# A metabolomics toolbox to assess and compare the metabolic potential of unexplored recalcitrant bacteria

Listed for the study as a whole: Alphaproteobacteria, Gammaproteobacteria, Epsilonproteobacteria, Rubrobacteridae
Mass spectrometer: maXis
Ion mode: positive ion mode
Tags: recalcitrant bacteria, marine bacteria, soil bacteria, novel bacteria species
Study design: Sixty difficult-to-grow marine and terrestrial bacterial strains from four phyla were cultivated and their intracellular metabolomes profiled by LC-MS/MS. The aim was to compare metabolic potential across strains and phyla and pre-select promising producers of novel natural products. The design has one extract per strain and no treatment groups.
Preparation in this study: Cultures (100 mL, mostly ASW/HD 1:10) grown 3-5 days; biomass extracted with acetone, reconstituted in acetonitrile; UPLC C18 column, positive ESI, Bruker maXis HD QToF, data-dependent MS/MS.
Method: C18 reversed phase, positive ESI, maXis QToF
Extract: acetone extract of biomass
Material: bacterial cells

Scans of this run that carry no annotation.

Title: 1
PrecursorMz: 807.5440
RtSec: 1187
807.544 ... 100
551.303 ... 1
END

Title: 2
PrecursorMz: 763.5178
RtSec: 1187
763.518 ... 100
507.278 ... 1
END

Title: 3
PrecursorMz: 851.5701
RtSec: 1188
851.571 ... 100
595.331 ... 1
END

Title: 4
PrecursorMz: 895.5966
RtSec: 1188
895.597 ... 100
639.355 ... 1
763.518 ... 1
END

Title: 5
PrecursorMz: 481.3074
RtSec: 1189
481.307 ... 100
283.264 ... 4
284.268 ... 1
133.086 ... 1
479.336 ... 1
89.060 ... 1
END

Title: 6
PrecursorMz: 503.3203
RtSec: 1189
503.320 ... 100
283.264 ... 4
284.267 ... 1
89.060 ... 1
133.087 ... 1
END

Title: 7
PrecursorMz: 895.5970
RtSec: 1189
895.598 ... 100
639.357 ... 1
END

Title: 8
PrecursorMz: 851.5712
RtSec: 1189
851.571 ... 100
595.330 ... 1
END

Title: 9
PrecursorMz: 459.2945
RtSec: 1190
459.293 ... 100
283.264 ... 3
457.350 ... 1
89.060 ... 1
133.086 ... 1
END

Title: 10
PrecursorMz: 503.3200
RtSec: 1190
503.319 ... 100
283.264 ... 4
284.267 ... 1
501.376 ... 1
133.086 ... 1
89.060 ... 1
END

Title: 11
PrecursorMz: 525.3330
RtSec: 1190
525.332 ... 100
283.264 ... 4
284.268 ... 1
523.358 ... 1
89.059 ... 1
END

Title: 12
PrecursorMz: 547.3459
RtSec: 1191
547.346 ... 100
283.264 ... 4
284.268 ... 1
195.004 ... 1
END

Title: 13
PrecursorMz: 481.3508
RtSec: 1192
481.350 ... 100
481.306 ... 12
481.807 ... 5
END

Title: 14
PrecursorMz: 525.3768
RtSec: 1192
525.377 ... 100
283.264 ... 1
END

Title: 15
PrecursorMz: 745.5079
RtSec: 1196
745.509 ... 100
463.252 ... 1
195.003 ... 1
535.273 ... 1
END

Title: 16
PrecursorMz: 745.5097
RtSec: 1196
745.510 ... 100
463.253 ... 1
535.274 ... 1
195.004 ... 1
END

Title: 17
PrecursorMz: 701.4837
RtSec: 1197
701.483 ... 100
419.226 ... 1
END

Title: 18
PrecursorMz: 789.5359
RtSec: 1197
789.536 ... 100
507.279 ... 1
579.299 ... 1
END

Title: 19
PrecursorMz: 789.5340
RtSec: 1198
789.535 ... 100
507.278 ... 1
579.300 ... 1
END

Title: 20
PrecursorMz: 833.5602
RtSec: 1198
833.562 ... 100
551.305 ... 1
623.327 ... 1
END

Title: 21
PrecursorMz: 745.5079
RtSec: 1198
745.510 ... 100
463.253 ... 1
195.004 ... 1
535.273 ... 1
END

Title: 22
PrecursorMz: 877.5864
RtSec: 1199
877.587 ... 100
595.331 ... 2
667.353 ... 1
END

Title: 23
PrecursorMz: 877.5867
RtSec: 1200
877.588 ... 100
595.332 ... 1
667.352 ... 1
END

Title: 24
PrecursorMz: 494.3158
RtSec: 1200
494.316 ... 100
309.281 ... 6
310.284 ... 1
89.060 ... 1
133.086 ... 1
END

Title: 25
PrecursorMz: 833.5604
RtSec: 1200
833.562 ... 100
551.305 ... 1
623.326 ... 1
END

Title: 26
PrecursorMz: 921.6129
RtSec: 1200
921.615 ... 100
639.357 ... 2
711.379 ... 1
640.362 ... 1
END

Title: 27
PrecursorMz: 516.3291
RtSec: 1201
516.328 ... 100
309.280 ... 5
310.284 ... 1
89.060 ... 1
133.086 ... 1
END

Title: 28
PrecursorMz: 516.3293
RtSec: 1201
516.329 ... 100
309.281 ... 5
310.284 ... 1
133.087 ... 1
89.060 ... 1
END

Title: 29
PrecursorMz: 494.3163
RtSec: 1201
494.315 ... 100
309.280 ... 6
310.284 ... 1
89.060 ... 1
133.087 ... 1
177.113 ... 1
END

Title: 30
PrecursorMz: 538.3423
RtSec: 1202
538.341 ... 100
309.280 ... 5
310.283 ... 1
133.086 ... 1
89.060 ... 1
END

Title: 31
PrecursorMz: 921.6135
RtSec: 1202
921.613 ... 100
639.358 ... 1
711.379 ... 1
END

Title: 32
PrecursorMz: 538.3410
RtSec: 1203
538.341 ... 100
309.280 ... 5
310.284 ... 1
89.060 ... 1
133.087 ... 1
END

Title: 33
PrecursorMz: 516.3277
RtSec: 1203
516.328 ... 100
309.280 ... 4
310.283 ... 1
89.060 ... 1
133.086 ... 1
END

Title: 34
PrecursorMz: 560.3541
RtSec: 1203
560.354 ... 100
309.280 ... 4
310.283 ... 1
89.060 ... 1
133.086 ... 1
END

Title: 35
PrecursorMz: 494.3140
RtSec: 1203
494.316 ... 100
309.281 ... 4
310.283 ... 1
89.060 ... 1
133.086 ... 1
END

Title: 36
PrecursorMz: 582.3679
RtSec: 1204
582.367 ... 100
309.280 ... 5
310.284 ... 1
133.087 ... 1
516.328 ... 1
89.060 ... 1
END

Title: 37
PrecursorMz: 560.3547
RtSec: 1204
560.355 ... 100
309.280 ... 4
310.283 ... 1
133.086 ... 1
END

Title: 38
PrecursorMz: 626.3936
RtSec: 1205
626.394 ... 100
309.280 ... 4
560.355 ... 3
560.853 ... 1
156.033 ... 1
310.283 ... 1
348.222 ... 1
END

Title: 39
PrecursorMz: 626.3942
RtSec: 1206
626.393 ... 100
309.280 ... 3
560.355 ... 2
156.034 ... 1
END

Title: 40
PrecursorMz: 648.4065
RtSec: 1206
648.406 ... 100
582.367 ... 4
309.279 ... 4
582.867 ... 3
END

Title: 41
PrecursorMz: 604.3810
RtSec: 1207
604.380 ... 100
309.280 ... 4
538.341 ... 1
156.033 ... 1
END

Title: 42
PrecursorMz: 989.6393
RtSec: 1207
989.639 ... 100
921.612 ... 11
922.616 ... 5
309.280 ... 5
END

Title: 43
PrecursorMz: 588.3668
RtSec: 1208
588.367 ... 100
309.280 ... 4
283.266 ... 2
END

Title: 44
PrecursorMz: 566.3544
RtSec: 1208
566.355 ... 100
226.952 ... 9
283.263 ... 4
90.977 ... 2
309.280 ... 2
END

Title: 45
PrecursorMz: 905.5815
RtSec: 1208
905.582 ... 100
903.596 ... 10
700.457 ... 4
418.201 ... 2
902.590 ... 2
END

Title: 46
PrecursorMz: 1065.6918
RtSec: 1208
1065.693 ... 100
809.457 ... 4
877.585 ... 2
END

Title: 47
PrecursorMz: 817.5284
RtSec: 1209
817.529 ... 100
815.545 ... 2
END

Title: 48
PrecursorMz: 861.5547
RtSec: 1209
861.557 ... 100
859.569 ... 4
791.541 ... 2
792.487 ... 1
END

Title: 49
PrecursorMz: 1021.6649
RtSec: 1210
1021.665 ... 100
199.133 ... 2
END

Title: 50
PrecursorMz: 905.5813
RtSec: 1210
905.581 ... 100
700.458 ... 8
903.597 ... 5
701.457 ... 4
835.562 ... 4
END

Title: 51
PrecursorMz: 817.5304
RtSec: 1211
817.530 ... 100
815.546 ... 2
END
